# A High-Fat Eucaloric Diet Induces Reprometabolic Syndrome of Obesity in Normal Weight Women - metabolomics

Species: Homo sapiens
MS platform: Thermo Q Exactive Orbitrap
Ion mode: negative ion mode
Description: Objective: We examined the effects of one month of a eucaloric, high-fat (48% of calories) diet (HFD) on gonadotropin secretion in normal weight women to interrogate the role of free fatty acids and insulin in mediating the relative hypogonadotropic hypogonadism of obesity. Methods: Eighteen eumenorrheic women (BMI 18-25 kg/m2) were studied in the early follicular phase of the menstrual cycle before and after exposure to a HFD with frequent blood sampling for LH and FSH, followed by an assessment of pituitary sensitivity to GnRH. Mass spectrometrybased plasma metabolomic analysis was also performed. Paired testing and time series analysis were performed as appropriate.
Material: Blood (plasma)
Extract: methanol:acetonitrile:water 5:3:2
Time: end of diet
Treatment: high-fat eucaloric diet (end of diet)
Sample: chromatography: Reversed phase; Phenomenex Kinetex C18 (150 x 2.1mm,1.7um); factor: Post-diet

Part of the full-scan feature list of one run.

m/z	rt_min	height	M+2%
739.000	1.48	2.5e4	-
290.994	1.48	2.4e4	-
414.962	1.48	2.4e4	-
942.962	1.48	2.3e4	-
84.021	1.48	2.0e4	-
205.073	1.48	2.0e4	-
67.224	1.48	1.9e4	-
158.006	1.48	1.8e4	-
177.077	1.48	1.8e4	-
278.996	1.49	4.1e4	-
171.047	1.49	2.0e4	-
126.995	1.50	1.5e5	-
140.970	1.50	6.1e4	-
126.961	1.50	3.4e4	-
81.044	1.50	2.9e4	-
223.008	1.50	2.8e4	-
956.978	1.50	1.9e4	-
100.998	1.51	1.6e5	-
100.008	1.51	2.0e4	-
591.992	1.51	6.3e4	-
361.000	1.51	5.1e4	-
141.028	1.51	4.9e4	-
656.997	1.51	3.2e4	-
182.012	1.51	2.9e4	-
408.978	1.51	2.8e4	-
277.987	1.51	2.4e4	-
291.024	1.51	2.3e4	-
68.781	1.51	2.1e4	-
605.005	1.52	5.1e5	-
687.008	1.52	3.4e5	-
672.993	1.52	2.4e5	-
141.010	1.52	2.2e5	-
141.020	1.52	1.9e5	-
470.033	1.52	1.9e5	-
538.021	1.52	1.6e5	-
427.019	1.52	1.3e5	-
127.004	1.52	1.1e5	-
552.036	1.52	1.0e5	-
769.011	1.52	1.0e5	-
375.015	1.52	9.0e4	-
427.986	1.52	7.9e4	-
509.021	1.52	5.8e4	-
634.040	1.52	5.4e4	-
851.014	1.52	5.1e4	-
525.006	1.52	3.6e4	-
133.051	1.52	3.3e4	-
292.003	1.52	3.1e4	-
422.993	1.52	2.7e4	-
865.030	1.52	2.6e4	-
137.054	1.52	2.3e4	-
630.923	1.52	2.1e4	-
141.029	1.55	4.5e4	-
814.976	1.55	3.5e4	-
572.984	1.55	3.1e4	-
553.037	1.55	2.8e4	-
459.095	1.55	2.1e4	-
124.014	1.55	2.0e4	-
68.781	1.55	1.9e4	-
619.020	1.56	5.0e5	-
633.036	1.56	3.0e5	-
701.024	1.56	2.6e5	-
524.005	1.56	1.2e5	-
715.039	1.56	1.1e5	-
784.985	1.56	9.6e4	-
783.027	1.56	8.5e4	-
635.998	1.56	7.3e4	-
866.988	1.56	4.0e4	-
471.034	1.56	3.7e4	-
211.008	1.56	3.5e4	-
650.014	1.56	3.5e4	-
808.946	1.56	3.5e4	-
140.996	1.56	3.3e4	-
295.089	1.56	3.1e4	-
797.042	1.56	3.0e4	-
127.016	1.56	2.1e4	-
933.017	1.56	2.0e4	-
757.959	1.56	2.0e4	-
654.987	1.56	1.8e4	-
307.028	1.56	9.1e4	-
486.007	1.56	7.2e4	-
718.001	1.56	4.9e4	-
141.033	1.56	4.7e4	-
852.973	1.56	3.8e4	-
881.003	1.56	3.6e4	-
569.007	1.56	3.2e4	-
813.016	1.56	2.7e4	-
890.950	1.56	2.5e4	-
731.013	1.58	9.4e4	-
577.976	1.58	2.2e4	-
127.995	1.58	2.1e5	-
82.002	1.58	7.2e4	-
67.986	1.58	3.2e4	-
113.034	1.59	4.3e5	-
124.000	1.59	9.8e4	-
293.012	1.59	8.3e4	-
113.992	1.59	6.2e4	-
142.011	1.59	6.0e4	-
525.963	1.59	4.4e4	-
622.978	1.59	3.9e4	-
108.005	1.59	3.4e4	-
822.982	1.59	2.4e4	-
99.027	1.59	2.2e4	-
143.990	1.59	2.0e4	-
118.968	1.59	1.9e4	-
838.956	1.60	3.0e4	-
377.092	1.60	2.8e4	-
638.952	1.60	3.0e4	-
155.032	1.60	2.6e4	-
556.948	1.60	2.4e4	-
118.931	1.60	2.0e4	-
620.979	1.61	4.5e5	-
306.027	1.61	4.5e5	-
567.007	1.61	4.1e5	-
143.020	1.61	3.9e5	-
634.994	1.61	3.7e5	-
524.960	1.61	3.4e5	-
442.957	1.61	3.0e5	-
702.982	1.61	2.7e5	8
606.963	1.61	2.6e5	-
649.010	1.61	2.1e5	-
716.998	1.61	2.1e5	-
650.968	1.61	1.8e5	17
688.967	1.61	1.7e5	-
592.947	1.61	1.4e5	-
732.972	1.61	1.1e5	-
718.956	1.61	1.1e5	20
674.952	1.61	1.0e5	-
227.101	1.61	1.0e5	-
770.971	1.61	8.5e4	-
308.980	1.61	8.2e4	-
704.941	1.61	8.1e4	-
799.001	1.61	7.9e4	-
185.017	1.61	7.0e4	-
375.973	1.61	6.9e4	-
487.001	1.61	5.8e4	-
458.969	1.61	5.7e4	-
746.987	1.61	5.7e4	-
578.932	1.61	4.9e4	-
756.954	1.61	4.3e4	-
157.011	1.61	4.1e4	-
636.994	1.61	4.0e4	-
868.946	1.61	3.6e4	-
305.005	1.61	3.5e4	-
569.968	1.61	3.2e4	-
726.942	1.61	3.1e4	-
590.968	1.61	3.1e4	-
195.038	1.61	2.8e4	-
794.931	1.61	2.8e4	-
592.926	1.61	2.8e4	-
624.936	1.61	2.6e4	-
422.993	1.61	2.6e4	-
363.077	1.61	2.6e4	-
718.998	1.61	2.4e4	-
309.105	1.61	2.4e4	-
146.100	1.61	2.2e4	-
732.017	1.61	2.2e4	-
376.965	1.61	4.8e4	-
637.956	1.61	2.6e4	-
133.051	1.61	2.4e4	-
132.922	1.61	2.0e4	-
520.970	1.61	1.8e4	-
664.984	1.62	7.6e4	-
786.944	1.62	4.9e4	-
442.992	1.62	4.7e4	-
658.954	1.62	3.1e4	-
476.965	1.62	2.1e4	-
582.981	1.63	1.1e5	-
472.986	1.63	5.2e4	-
494.950	1.63	3.4e4	-
720.914	1.63	3.3e4	-
748.945	1.63	3.0e4	-
508.965	1.63	2.9e4	-
588.958	1.63	2.0e4	-
238.994	1.63	3.3e5	-
486.962	1.63	2.1e5	13
568.965	1.63	2.1e5	-
554.949	1.63	1.7e5	-
636.953	1.63	1.5e5	-
510.944	1.63	1.5e5	-
500.978	1.63	1.3e5	-
622.937	1.63	1.1e5	-
322.001	1.63	9.6e4	-
360.990	1.63	8.4e4	-
278.987	1.63	7.7e4	-
322.995	1.63	7.3e4	-
690.925	1.63	6.8e4	-
457.976	1.63	6.1e4	-
294.964	1.63	5.5e4	-
652.927	1.63	5.2e4	-
576.952	1.63	4.7e4	-
800.960	1.63	4.5e4	-
644.939	1.63	3.8e4	-
570.964	1.63	3.7e4	-
772.927	1.63	3.7e4	-
562.936	1.63	3.6e4	-
526.957	1.63	3.2e4	-
660.935	1.63	3.1e4	-
79.029	1.63	2.9e4	-
742.939	1.63	2.9e4	-
712.927	1.63	2.8e4	-
882.962	1.63	2.6e4	-
215.129	1.63	2.4e4	-
418.975	1.64	1.5e5	-
428.977	1.64	6.1e4	-
584.939	1.64	4.9e4	-
666.942	1.64	4.2e4	-
734.930	1.64	4.0e4	-
73.015	1.64	3.8e4	-
510.980	1.64	2.8e4	-
630.924	1.64	2.7e4	-
506.955	1.64	2.6e4	-
598.954	1.64	2.6e4	-
240.992	1.64	2.6e4	-
140.998	1.64	2.5e4	-
314.969	1.64	1.9e4	-
608.922	1.65	5.6e4	-
706.899	1.65	2.2e4	-
360.954	1.65	3.6e5	17
404.959	1.65	2.4e5	16
472.946	1.65	1.7e5	18
540.934	1.65	1.4e5	-
458.931	1.65	1.4e5	-
428.941	1.65	1.2e5	-
496.928	1.65	6.0e4	-
570.924	1.65	5.5e4	-
638.911	1.65	4.9e4	-
594.905	1.65	4.6e4	-
444.952	1.65	4.3e4	-
480.934	1.65	3.9e4	-
676.909	1.65	3.4e4	-
578.910	1.65	3.1e4	-
548.921	1.65	3.0e4	-
496.908	1.65	2.9e4	-
512.940	1.65	2.9e4	-
564.916	1.65	2.3e4	-
158.006	1.65	2.1e4	-
248.961	1.66	3.3e5	-
390.943	1.66	2.4e5	17
346.938	1.66	1.9e5	-
336.972	1.66	1.4e5	-
346.974	1.66	1.1e5	-
526.918	1.66	9.0e4	-
316.948	1.66	8.3e4	-
414.925	1.66	6.2e4	-
502.936	1.66	5.8e4	-
414.962	1.66	5.7e4	-
400.946	1.66	3.9e4	-
498.923	1.66	3.2e4	-
482.912	1.66	3.1e4	-
624.895	1.66	3.0e4	-
398.931	1.66	2.8e4	-
466.918	1.66	2.7e4	-
580.890	1.66	2.7e4	-
239.997	1.66	2.3e4	-
342.949	1.66	2.0e4	-
180.972	1.67	4.5e5	-
278.950	1.67	4.0e5	13
224.978	1.67	3.3e5	-
322.956	1.67	2.2e5	-
234.981	1.67	1.0e5	-
264.971	1.67	9.4e4	-
332.959	1.67	9.1e4	-
420.933	1.67	6.8e4	-
512.902	1.67	6.3e4	-
474.905	1.67	5.7e4	-
542.892	1.67	5.4e4	-
302.969	1.67	5.4e4	-
196.983	1.67	5.1e4	-
430.936	1.67	5.0e4	-
556.908	1.67	4.7e4	-
498.887	1.67	3.9e4	-
434.948	1.67	3.2e4	-
460.927	1.67	3.0e4	-
564.895	1.67	2.6e4	-
610.879	1.67	2.5e4	-
118.013	1.67	2.0e4	-
141.054	1.67	1.9e4	-
210.962	1.67	2.9e5	-
308.940	1.67	2.4e5	-
376.928	1.67	2.2e5	-
332.922	1.67	1.2e5	-
444.915	1.67	1.1e5	-
406.917	1.67	9.3e4	-
348.933	1.67	8.9e4	-
430.899	1.67	8.0e4	-
392.902	1.67	7.8e4	-
460.889	1.67	6.8e4	-
488.920	1.67	5.8e4	-
528.876	1.67	5.5e4	-
416.920	1.67	5.1e4	-
254.968	1.67	5.0e4	-
386.931	1.67	5.0e4	-
378.924	1.67	4.4e4	-
288.954	1.67	4.2e4	-
414.905	1.67	3.4e4	-
310.938	1.67	3.2e4	-
400.910	1.67	3.2e4	-
482.893	1.67	3.2e4	-
324.954	1.67	3.1e4	-
550.880	1.67	3.1e4	-
446.910	1.67	3.0e4	-
384.915	1.67	2.9e4	-
536.864	1.67	2.9e4	-
352.946	1.67	2.7e4	-
226.976	1.67	2.4e4	-
566.853	1.67	2.4e4	-
300.953	1.67	2.4e4	-
114.030	1.67	2.3e4	-
596.864	1.67	2.2e4	-
484.871	1.67	2.2e4	-
408.915	1.67	2.1e4	-
264.935	1.68	2.9e5	-
196.946	1.68	2.6e5	-
294.924	1.68	2.0e5	-
362.912	1.68	1.6e5	-
250.955	1.68	1.0e5	-
318.943	1.68	9.1e4	-
240.952	1.68	7.2e4	-
402.904	1.68	7.0e4	-
182.967	1.68	6.5e4	-
226.936	1.68	6.4e4	-
324.914	1.68	5.8e4	-
338.930	1.68	5.1e4	-
416.884	1.68	5.1e4	-
446.874	1.68	5.1e4	-
158.969	1.68	4.6e4	-
364.907	1.68	4.6e4	-
400.889	1.68	4.3e4	-
432.894	1.68	4.2e4	-
552.838	1.68	4.2e4	-
514.860	1.68	4.2e4	-
468.876	1.68	4.1e4	-
316.927	1.68	3.7e4	-
454.861	1.68	3.6e4	-
538.822	1.68	3.4e4	-
484.850	1.68	3.0e4	-
296.922	1.68	2.9e4	-
472.850	1.68	2.4e4	-
476.863	1.68	2.3e4	-
500.825	1.68	2.0e4	-
106.013	1.68	1.9e4	-
280.909	1.69	1.8e5	-
213.085	1.69	1.4e5	-
218.963	1.69	1.2e5	-
348.896	1.69	1.1e5	-
334.917	1.69	1.1e5	-
304.927	1.69	9.6e4	-
220.965	1.69	9.3e4	-
378.886	1.69	8.3e4	-
114.979	1.69	8.3e4	-
350.891	1.69	6.9e4	-
386.873	1.69	6.8e4	-
310.898	1.69	6.4e4	-
404.863	1.69	5.7e4	-
388.889	1.69	5.7e4	-
199.069	1.69	5.6e4	-
418.878	1.69	5.4e4	-
470.834	1.69	5.0e4	-
332.901	1.69	4.8e4	-
554.796	1.69	3.5e4	-
432.858	1.69	3.5e4	-
372.915	1.69	3.1e4	-
215.044	1.69	2.7e4	-
568.811	1.69	2.5e4	-
344.907	1.69	2.2e4	-
282.906	1.69	2.1e4	-
117.018	1.69	2.0e4	-
438.887	1.69	1.8e4	-
236.939	1.69	1.6e5	-
320.901	1.69	1.2e5	-
76.987	1.69	1.2e5	-
212.921	1.69	7.6e4	-
336.875	1.69	7.6e4	-
229.059	1.69	7.0e4	-
364.870	1.69	6.6e4	-
296.883	1.69	6.3e4	-
266.929	1.69	6.2e4	-
402.847	1.69	5.4e4	-
486.809	1.69	3.5e4	-
348.875	1.69	2.7e4	-
420.837	1.69	2.6e4	-
416.863	1.69	2.5e4	-
88.987	1.69	1.9e4	-
100.963	1.70	2.0e5	-
250.898	1.70	1.5e5	-
252.914	1.70	1.3e5	-
144.953	1.70	1.2e5	-
318.886	1.70	1.1e5	-
183.138	1.70	1.1e5	-
168.951	1.70	9.9e4	-
302.912	1.70	8.9e4	-
192.957	1.70	8.2e4	-
334.860	1.70	5.5e4	-
370.899	1.70	4.2e4	-
268.888	1.70	3.9e4	-
264.914	1.70	3.8e4	-
284.886	1.70	3.7e4	-
266.872	1.70	3.7e4	-
200.889	1.70	3.4e4	-
118.930	1.70	3.4e4	-
